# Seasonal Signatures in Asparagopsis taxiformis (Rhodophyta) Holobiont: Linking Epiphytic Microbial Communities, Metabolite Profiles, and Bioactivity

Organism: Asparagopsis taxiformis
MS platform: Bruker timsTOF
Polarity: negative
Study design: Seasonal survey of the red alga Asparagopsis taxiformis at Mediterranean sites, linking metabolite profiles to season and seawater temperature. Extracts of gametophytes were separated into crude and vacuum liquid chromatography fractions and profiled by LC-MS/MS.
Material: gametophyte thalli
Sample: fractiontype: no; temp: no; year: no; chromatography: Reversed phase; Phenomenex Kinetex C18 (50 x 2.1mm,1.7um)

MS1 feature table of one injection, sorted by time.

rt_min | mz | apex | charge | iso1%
6.00 | 352.8636 | 1.1e3 | - | -
6.02 | 612.7968 | 1.2e3 | - | -
6.02 | 216.8334 | 1.2e3 | - | -
6.03 | 125.0245 | 2.9e3 | - | -
6.03 | 310.8779 | 2.4e3 | - | -
6.03 | 246.9299 | 1.3e3 | - | -
6.05 | 255.1604 | 3.7e3 | - | -
6.05 | 447.1341 | 2.7e3 | - | -
6.08 | 578.5369 | 2.0e3 | - | -
6.08 | 230.8113 | 1.6e3 | - | -
6.08 | 136.8777 | 1.2e3 | - | -
6.10 | 218.9311 | 2.7e3 | - | -
6.12 | 209.1551 | 2.3e3 | - | -
6.12 | 276.7996 | 2.2e3 | - | -
6.14 | 299.1632 | 3.4e3 | - | -
6.14 | 416.6634 | 1.8e3 | - | -
6.21 | 180.8270 | 3.7e3 | - | -
6.21 | 323.1863 | 1.6e3 | - | -
6.24 | 266.8076 | 3.8e3 | - | -
6.24 | 222.8172 | 3.6e3 | - | -
6.24 | 652.5053 | 3.5e3 | - | -
6.24 | 184.8228 | 3.1e3 | - | -
6.24 | 442.6573 | 3.0e3 | - | -
6.24 | 616.4915 | 2.6e3 | - | -
6.24 | 608.4977 | 2.0e3 | - | -
6.24 | 220.8195 | 1.8e3 | - | -
6.24 | 220.1465 | 1.2e3 | - | -
6.29 | 352.2127 | 3.5e3 | - | -
6.29 | 197.1183 | 2.9e3 | - | -
6.31 | 410.9896 | 2.2e3 | - | -
6.31 | 251.1324 | 1.8e3 | - | -
6.31 | 269.2127 | 1.6e3 | - | -
6.33 | 452.6435 | 2.8e3 | - | -
6.33 | 364.7137 | 2.7e3 | - | -
6.33 | 460.6356 | 2.5e3 | - | -
6.33 | 362.7156 | 2.1e3 | - | -
6.33 | 434.8445 | 1.4e3 | - | -
6.36 | 270.9425 | 1.4e3 | - | -
6.38 | 244.9060 | 2.5e3 | - | -
6.38 | 376.9068 | 1.3e3 | - | -
